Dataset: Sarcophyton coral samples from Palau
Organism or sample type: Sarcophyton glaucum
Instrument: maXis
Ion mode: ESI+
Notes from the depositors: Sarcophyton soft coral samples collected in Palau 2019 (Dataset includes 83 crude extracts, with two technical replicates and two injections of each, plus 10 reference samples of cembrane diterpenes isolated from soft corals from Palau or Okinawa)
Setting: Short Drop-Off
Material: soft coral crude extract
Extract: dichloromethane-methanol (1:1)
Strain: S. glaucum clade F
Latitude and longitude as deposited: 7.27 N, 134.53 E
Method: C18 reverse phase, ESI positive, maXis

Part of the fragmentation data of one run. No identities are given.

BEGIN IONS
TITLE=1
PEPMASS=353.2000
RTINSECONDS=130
121.0369 12
135.0522 9
149.0757 11
165.0703 9
175.1270 9
189.1029 8
197.1155 10
212.1462 8
351.1780 14
353.1981 100
END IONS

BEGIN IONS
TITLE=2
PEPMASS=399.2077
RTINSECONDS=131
105.0392 4
115.9331 4
133.0746 3
145.0791 3
149.0733 3
198.1645 5
332.1018 3
339.1834 49
340.1881 13
341.1988 33
355.1516 5
357.1964 7
358.2030 4
360.1797 4
369.1659 4
393.9660 6
399.2059 100
END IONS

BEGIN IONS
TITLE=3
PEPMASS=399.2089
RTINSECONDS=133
84.9269 7
115.9300 6
135.0538 7
183.0973 5
198.1633 8
213.1436 6
239.0085 7
316.9447 5
339.1812 100
340.1847 35
341.1621 7
341.2000 54
342.2067 10
355.1817 9
357.1916 6
397.1981 6
399.2068 50
END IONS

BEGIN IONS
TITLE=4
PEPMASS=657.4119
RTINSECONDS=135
325.2029 7
326.2036 2
327.2192 9
328.2281 2
337.1640 3
338.1669 4
339.1824 100
340.1872 16
341.1980 70
342.2017 13
343.2124 8
353.2000 13
354.2072 4
355.1779 13
355.2152 16
356.1811 5
356.2224 3
357.1943 14
358.2001 5
359.2066 4
END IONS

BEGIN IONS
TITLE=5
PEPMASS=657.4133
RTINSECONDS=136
325.2024 6
326.2048 6
327.2213 9
337.1650 5
338.1635 2
339.1823 100
340.1870 22
341.1986 61
342.2013 14
343.1755 3
343.2119 8
353.1969 11
354.2002 6
355.1793 11
355.2147 18
356.1787 4
356.2193 3
357.1900 8
357.2293 3
359.2126 3
END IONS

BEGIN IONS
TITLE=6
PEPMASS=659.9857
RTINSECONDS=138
325.2065 18
326.2031 2
327.1823 3
327.2192 22
328.2194 4
337.1646 5
339.1826 50
340.1881 23
341.1994 100
342.1602 3
342.2035 28
343.1738 3
343.2143 26
344.2200 7
345.1917 4
345.2299 8
353.2011 3
354.2047 3
355.1822 20
355.2104 15
356.2172 5
357.1956 32
358.1873 3
359.2102 26
360.2211 7
361.1912 3
361.2207 3
381.8704 2
END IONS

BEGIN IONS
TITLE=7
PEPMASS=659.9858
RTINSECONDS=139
325.2032 5
327.1805 2
327.2177 15
328.2216 3
339.1839 41
340.1855 12
341.1971 64
342.2036 15
343.2132 8
345.1592 4
353.1949 4
355.1800 11
355.2120 10
356.2167 5
357.1934 14
358.1922 5
359.2105 100
360.2127 18
361.2137 5
362.2276 2
END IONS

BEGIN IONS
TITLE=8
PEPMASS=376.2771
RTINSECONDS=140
79.0193 3
105.0388 5
107.0554 5
109.0320 3
109.0728 3
133.0745 5
145.0753 5
149.0690 3
149.1066 4
155.0587 4
157.0767 3
159.0954 4
161.0726 4
165.0676 3
169.0809 3
175.0884 5
177.0675 5
187.0886 3
188.8997 3
189.0689 5
197.1097 3
202.0842 3
203.0879 16
213.1074 3
215.0868 3
217.1060 7
218.1008 3
223.1290 3
240.9316 3
257.1367 3
285.1689 3
317.1594 4
357.1897 7
374.1933 6
374.2653 3
376.2755 100
END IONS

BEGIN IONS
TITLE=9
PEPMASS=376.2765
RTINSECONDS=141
119.0541 4
133.0749 4
135.0924 4
136.0585 3
155.0618 3
157.0791 4
161.0726 4
169.0754 3
173.1119 4
189.0740 5
197.1159 3
202.0799 3
203.0870 11
204.0897 4
211.1288 4
214.1148 3
217.1039 5
221.1960 3
225.1146 3
239.1346 3
253.1775 5
271.1920 3
272.9622 3
281.1785 4
299.1935 5
301.1685 4
316.1766 5
317.1655 5
317.1979 4
332.1887 13
339.1866 5
357.1852 4
374.1933 12
374.2297 13
374.2694 5
376.2768 100
END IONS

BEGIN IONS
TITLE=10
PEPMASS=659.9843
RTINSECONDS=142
325.2032 7
327.2204 10
328.2218 3
337.1703 3
339.1830 49
340.1885 16
341.1998 56
342.1996 15
343.1777 4
343.2152 9
344.2084 3
345.1618 2
345.2335 5
353.2033 4
355.1793 10
355.2192 10
356.1820 4
356.2202 6
357.1608 3
357.1945 15
359.2110 100
360.2179 13
361.2369 3
END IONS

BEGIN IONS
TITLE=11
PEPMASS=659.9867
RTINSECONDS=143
214.9019 3
299.1477 4
324.8773 2
325.2072 10
326.2096 4
327.1820 4
327.2215 27
328.2169 3
339.1820 59
340.1890 29
341.1987 100
342.2010 18
343.1769 9
343.2134 21
344.1788 4
344.2184 6
353.1995 12
355.1785 9
355.2157 27
356.2255 6
357.1929 20
358.1929 4
359.2106 71
360.2140 14
361.2184 3
456.8216 3
602.0250 4
END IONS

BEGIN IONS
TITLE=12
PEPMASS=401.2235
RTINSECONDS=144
95.0176 5
107.0529 5
115.9302 8
133.0749 6
162.9738 5
173.1108 5
203.0840 7
217.0556 4
287.1228 4
293.9526 4
339.1815 47
340.1886 8
341.1969 56
342.1966 7
357.1937 5
359.2088 6
362.2324 4
399.2083 21
401.2235 100
END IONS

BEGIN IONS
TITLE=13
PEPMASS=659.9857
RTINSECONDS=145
323.1876 5
325.2014 12
326.2050 4
327.2191 35
328.2201 5
329.1623 4
337.1691 3
339.1823 71
340.1863 29
341.1987 100
342.2026 31
343.1770 4
343.2145 24
344.2198 6
345.1894 3
346.1669 4
346.2172 3
353.1594 4
353.1978 15
354.2058 5
355.1833 21
355.2122 30
356.1841 13
356.2184 5
357.1956 50
358.1965 12
359.2106 17
361.2186 12
373.1854 4
426.8393 4
512.1143 3
END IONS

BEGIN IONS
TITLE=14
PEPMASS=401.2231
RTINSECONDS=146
115.9295 9
134.9871 5
143.0585 5
160.9988 4
204.0858 6
232.0999 4
268.1684 4
278.9398 5
285.9203 6
328.1928 4
339.1801 42
340.1855 7
341.1996 57
342.2027 10
343.2159 6
355.1483 4
359.2149 4
399.2062 26
401.2230 100
END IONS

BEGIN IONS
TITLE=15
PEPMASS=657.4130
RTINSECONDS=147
283.1535 2
325.2070 11
327.2179 10
337.1686 3
338.1688 2
339.1833 100
340.1863 26
341.2002 60
342.2039 12
343.2166 11
344.2161 2
353.1625 2
353.1984 13
354.1975 4
355.1818 11
355.2164 24
356.1840 2
356.2148 3
357.1953 17
359.2084 14
622.0306 3
END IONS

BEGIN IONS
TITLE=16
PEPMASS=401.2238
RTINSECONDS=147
115.9299 10
131.0569 7
206.9075 7
215.0158 7
232.9084 8
234.2023 6
250.9213 6
299.1886 7
339.1840 72
340.1888 19
341.1990 51
342.2040 19
343.1396 9
343.2126 11
399.2099 24
401.2223 100
END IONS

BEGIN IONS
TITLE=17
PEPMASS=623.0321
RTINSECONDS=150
289.9303 4
290.9145 4
331.9422 9
351.9505 6
393.9630 15
413.9705 11
415.9655 10
455.9825 17
457.9795 5
475.9890 16
477.9858 29
540.0038 79
541.0060 10
558.0150 25
623.0320 100
END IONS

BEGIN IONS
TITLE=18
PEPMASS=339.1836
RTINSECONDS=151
109.0698 6
133.0708 4
135.0520 4
157.0773 4
171.0910 5
196.9324 4
199.0944 5
278.9758 4
279.0382 4
279.1049 5
279.1492 5
339.1821 100
END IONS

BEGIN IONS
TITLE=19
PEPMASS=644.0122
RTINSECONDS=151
90.9418 3
279.1102 5
323.1873 6
325.2041 54
326.2036 17
327.2182 100
328.2209 21
329.1485 4
329.2249 4
339.1813 54
340.1867 19
341.1977 39
342.2015 14
343.1895 3
343.2179 7
357.1875 3
373.1589 3
373.1906 3
389.1851 3
401.2289 6
552.8154 3
602.0336 4
644.0106 21
END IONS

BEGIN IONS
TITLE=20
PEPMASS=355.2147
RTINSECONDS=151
81.0357 6
101.0291 5
135.0533 8
163.0492 5
175.1260 5
224.9221 5
234.9377 5
273.0962 4
309.1332 5
339.1800 13
353.1644 6
353.2001 26
355.2139 100
END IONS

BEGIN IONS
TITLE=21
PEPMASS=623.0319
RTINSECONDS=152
125.9633 4
287.9342 4
289.9304 6
290.9158 4
331.9424 9
333.9405 4
349.9552 4
351.9510 6
393.9632 20
395.9599 4
413.9713 13
415.9667 11
455.9834 18
457.9793 5
475.9922 19
477.9841 33
540.0033 87
541.0070 10
558.0148 32
623.0316 100
END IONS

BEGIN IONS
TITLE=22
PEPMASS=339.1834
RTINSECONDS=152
84.9245 5
91.0181 6
95.0200 7
107.0556 5
119.0585 7
131.0570 6
133.0728 10
135.0553 5
143.0553 5
145.0759 13
147.0904 5
160.1033 5
161.0701 6
171.0940 6
179.0850 6
180.0888 6
243.1576 6
254.9173 6
279.1090 11
339.1818 100
END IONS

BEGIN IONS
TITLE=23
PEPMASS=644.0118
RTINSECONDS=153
247.1968 4
279.1079 5
300.9043 4
323.1881 10
325.2019 55
326.2046 18
327.2188 100
328.2247 21
329.2341 3
332.1899 4
337.1685 5
339.1848 61
340.1870 10
341.1967 56
342.1982 20
343.2120 8
345.1955 3
355.1750 5
357.1913 5
359.2122 6
385.1342 5
503.5066 4
520.5223 4
535.1193 3
644.0112 23
END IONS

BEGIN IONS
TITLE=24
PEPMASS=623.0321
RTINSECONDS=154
269.9232 4
287.9342 4
289.9318 6
291.9257 4
311.9335 4
329.9490 4
331.9437 11
333.9389 4
351.9508 7
353.9449 5
373.9561 4
393.9629 17
395.9594 4
413.9702 13
415.9669 11
455.9819 17
457.9800 5
475.9886 17
477.9857 32
478.9816 4
540.0042 85
541.0048 10
558.0144 28
623.0325 100
END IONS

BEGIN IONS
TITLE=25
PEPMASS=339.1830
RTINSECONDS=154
93.0400 5
95.0157 4
95.0521 7
105.0383 6
119.0576 4
121.0740 13
125.0719 5
131.0572 4
132.9007 6
135.0879 5
143.0608 7
144.9672 7
147.0928 5
153.0724 4
159.0468 5
159.0944 7
179.0846 5
201.8664 5
204.0422 4
213.1103 4
239.9131 5
279.1109 7
308.8924 5
337.1617 7
339.1827 100
END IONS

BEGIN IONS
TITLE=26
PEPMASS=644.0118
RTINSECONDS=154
264.2541 4
279.1049 7
305.1217 3
311.2011 4
323.1920 7
325.1601 5
325.2029 69
326.2079 23
327.2191 100
328.2262 18
329.1718 4
337.1675 8
339.1834 55
340.1869 18
341.2004 56
342.2052 14
343.1636 4
343.2125 11
355.2108 5
357.1971 6
359.2059 9
411.8983 3
435.3527 3
602.0186 4
644.0148 31
END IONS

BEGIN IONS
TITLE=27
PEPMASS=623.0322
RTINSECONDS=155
269.9225 5
287.9369 4
289.9319 6
290.9161 5
331.9429 11
333.9410 4
351.9520 9
353.9471 4
373.9550 4
391.9665 4
393.9635 24
413.9719 12
415.9665 14
455.9823 23
457.9796 8
475.9905 23
477.9855 38
478.9848 5
540.0038 100
541.0058 9
558.0164 31
623.0316 99
END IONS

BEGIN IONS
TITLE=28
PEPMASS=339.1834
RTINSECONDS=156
93.0368 6
107.0558 11
123.0808 6
125.0686 7
133.0738 8
134.9782 7
135.0910 8
159.0944 12
161.0784 5
175.0925 9
182.0854 6
183.0952 5
189.1137 5
226.9199 6
337.1757 11
339.1833 100
END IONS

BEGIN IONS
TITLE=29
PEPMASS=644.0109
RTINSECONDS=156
214.9032 4
279.1083 6
309.2074 3
311.1331 7
311.1705 4
315.1406 3
320.8868 4
323.1969 5
325.1518 4
325.2020 80
326.2108 24
327.2187 100
328.2222 26
339.1838 77
340.1870 27
341.2004 79
342.2018 12
343.1708 5
343.2167 11
344.2171 9
344.8596 4
345.2357 6
355.2194 6
357.1966 6
359.2148 4
402.2262 4
502.4901 4
644.0103 34
END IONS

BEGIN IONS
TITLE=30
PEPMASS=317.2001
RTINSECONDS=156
81.0343 38
91.0215 26
93.0366 51
95.0161 49
95.0534 32
105.0389 72
107.0551 54
109.0360 35
119.0566 100
121.0721 28
129.0434 25
131.0587 59
133.0749 83
135.0539 30
135.0906 28
143.0602 67
145.0753 50
146.0815 23
147.0541 27
147.0928 44
149.0717 34
156.0675 27
157.0770 57
159.0927 62
161.0727 49
161.1084 32
163.0881 33
169.0779 50
171.0938 69
173.1106 53
175.0903 33
183.0944 45
187.0910 23
197.1114 27
199.1310 24
215.1263 22
END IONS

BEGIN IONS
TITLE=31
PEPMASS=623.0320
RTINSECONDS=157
125.9627 4
289.9290 6
290.9164 4
331.9436 10
351.9521 7
353.9466 4
393.9634 19
413.9720 12
415.9670 10
455.9825 14
457.9782 6
475.9890 19
477.9868 35
540.0039 87
541.0069 10
558.0148 32
623.0316 100
END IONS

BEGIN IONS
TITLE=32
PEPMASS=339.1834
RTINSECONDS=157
67.0172 6
95.0159 5
107.0566 7
109.0369 5
143.0594 7
145.0767 4
147.0901 9
151.0869 9
158.0542 4
158.0790 4
161.0737 7
163.0894 4
165.1390 4
175.1212 5
177.1121 5
183.0995 5
197.1166 5
229.1362 4
252.9322 4
277.0892 6
312.1873 5
337.1639 14
339.1832 100
END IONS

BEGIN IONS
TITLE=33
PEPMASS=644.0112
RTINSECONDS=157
264.2523 5
290.8865 4
307.1422 5
314.1653 4
323.1875 12
325.2028 62
326.2036 10
327.2179 100
328.2206 30
329.2012 6
329.2276 8
330.2066 4
337.1621 5
339.1831 77
340.1906 14
341.1998 52
342.2030 12
343.2099 20
345.2363 5
355.1811 3
357.1835 4
359.2079 4
377.9222 4
494.8127 4
527.0896 3
644.0139 35
END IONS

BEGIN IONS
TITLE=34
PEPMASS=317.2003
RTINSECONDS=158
91.0209 42
93.0373 42
95.0527 39
105.0390 67
107.0546 69
109.0708 27
119.0568 100
121.0731 44
131.0576 61
133.0737 92
135.0544 29
135.0898 40
143.0583 38
145.0757 55
147.0909 60
149.0711 34
155.0617 26
157.0773 66
158.0845 23
159.0566 23
159.0924 73
161.0721 56
161.1085 38
163.0871 29
169.0782 24
171.0932 49
173.1101 61
175.0904 37
177.0703 27
183.0960 27
185.1106 38
197.1130 39
199.0914 29
199.1275 30
213.1461 35
227.1256 24
END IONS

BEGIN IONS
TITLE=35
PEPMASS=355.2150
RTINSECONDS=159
90.9427 4
105.0380 5
123.0517 4
128.0423 6
147.0951 6
159.0944 9
161.1098 5
169.0756 5
193.1032 5
195.0821 6
197.1093 4
212.1357 4
291.1822 5
312.8978 6
313.1936 7
330.8836 4
339.1794 10
353.1994 40
355.2152 100
END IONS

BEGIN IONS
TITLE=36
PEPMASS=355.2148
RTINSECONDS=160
90.9418 6
95.0539 8
97.0353 7
98.9545 4
104.9716 5
107.0565 4
121.0704 5
129.0430 7
143.0579 6
145.0762 4
157.0777 5
162.9825 4
169.0802 6
181.0806 6
182.9543 4
294.8959 5
297.1426 5
321.1674 5
339.1800 5
353.1341 6
353.2000 42
355.2158 100
END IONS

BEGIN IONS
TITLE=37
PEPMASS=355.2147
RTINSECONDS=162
95.0498 6
123.0509 10
135.0894 8
145.0761 6
157.0786 6
158.9949 7
187.0882 6
188.8986 6
204.0905 6
205.0267 6
214.9274 6
225.1451 6
230.8683 7
237.1454 6
243.1281 5
297.0858 5
339.1796 6
353.2003 34
355.2157 100
END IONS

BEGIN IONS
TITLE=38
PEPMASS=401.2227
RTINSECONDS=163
109.0350 2
135.0920 1
137.0700 1
145.0739 2
163.0509 2
171.0960 2
185.1100 1
187.1286 1
188.9001 2
203.1253 1
205.0678 1
235.1491 1
261.0984 2
327.1452 1
339.1853 14
340.1850 3
341.1984 34
342.2045 5
343.2117 4
357.1936 2
359.2476 1
371.1725 2
375.1781 1
398.2231 2
399.2094 26
401.2232 100
END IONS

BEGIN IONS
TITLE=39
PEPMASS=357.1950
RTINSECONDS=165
84.9254 4
93.0378 6
95.0556 5
105.0399 6
117.0413 3
119.0578 9
121.0743 4
129.0405 5
131.0590 4
133.0386 3
133.0751 4
135.0872 4
143.0588 12
145.0767 7
147.0916 4
149.0725 4
155.0655 5
157.0773 9
159.0905 6
169.0814 4
175.0928 5
177.0680 4
179.0652 3
183.0963 6
184.0955 3
185.0757 4
185.1080 4
197.1154 8
211.1269 5
225.1093 6
253.1817 4
271.1950 3
299.1916 4
355.1802 25
355.2158 44
357.1956 100
END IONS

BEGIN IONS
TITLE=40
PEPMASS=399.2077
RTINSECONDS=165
82.0432 2
115.9296 2
131.0590 4
145.0743 2
165.1099 2
175.0887 2
186.0742 3
256.8739 3
270.1226 2
303.1436 6
304.1548 3
314.8506 2
337.1694 6
339.1825 45
340.1895 6
341.2000 25
342.2034 6
345.1733 2
357.1915 5
361.1664 3
383.2116 3
399.2071 100
END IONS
